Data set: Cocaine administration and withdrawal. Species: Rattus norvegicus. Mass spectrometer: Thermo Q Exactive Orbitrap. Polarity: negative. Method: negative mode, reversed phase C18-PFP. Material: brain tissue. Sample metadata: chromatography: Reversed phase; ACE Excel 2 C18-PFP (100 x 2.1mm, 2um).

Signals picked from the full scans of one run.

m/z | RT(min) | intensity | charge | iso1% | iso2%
666.4 | 5.84 | 6.9e3 | - | - | -
949.0 | 5.84 | 6.7e3 | - | - | -
896.4 | 5.84 | 5.4e3 | - | - | -
636.0 | 5.85 | 2.6e4 | - | - | -
637.7 | 5.85 | 1.2e4 | - | - | -
607.0 | 5.85 | 1.1e4 | - | - | -
608.1 | 5.85 | 9.5e3 | - | - | -
664.7 | 5.85 | 7.6e3 | - | - | -
573.3 | 5.85 | 7.6e3 | - | - | -
265.2 | 5.85 | 6.9e3 | - | - | -
467.3 | 5.85 | 6.9e3 | - | - | -
708.2 | 5.85 | 6.8e3 | - | - | -
851.4 | 5.85 | 6.6e3 | - | - | -
782.5 | 5.85 | 6.2e3 | - | - | -
456.6 | 5.85 | 5.9e3 | - | - | -
958.6 | 5.85 | 5.5e3 | - | - | -
400.2 | 5.86 | 3.3e4 | - | - | -
507.5 | 5.86 | 2.6e4 | - | - | -
958.0 | 5.86 | 9.2e3 | - | - | -
976.1 | 5.86 | 8.3e3 | - | - | -
806.6 | 5.86 | 6.8e3 | - | - | -
609.8 | 5.86 | 6.7e3 | - | - | -
425.4 | 5.86 | 5.7e3 | - | - | -
875.6 | 5.87 | 3.6e4 | - | - | -
676.7 | 5.87 | 2.3e4 | - | - | -
415.2 | 5.87 | 2.1e4 | - | - | -
653.2 | 5.87 | 2.0e4 | - | - | -
892.3 | 5.87 | 1.6e4 | 1 | 46 | -
973.4 | 5.87 | 1.5e4 | - | - | -
916.5 | 5.87 | 1.3e4 | - | - | -
950.3 | 5.87 | 1.0e4 | - | - | -
752.4 | 5.87 | 9.4e3 | - | - | -
555.6 | 5.87 | 7.6e3 | - | - | -
678.8 | 5.87 | 7.2e3 | - | - | -
478.9 | 5.87 | 6.4e3 | - | - | -
790.5 | 5.87 | 2.6e4 | - | - | -
879.0 | 5.87 | 1.4e4 | - | - | -
925.4 | 5.87 | 1.4e4 | - | - | -
923.1 | 5.87 | 1.1e4 | - | - | -
786.5 | 5.87 | 9.1e3 | - | - | -
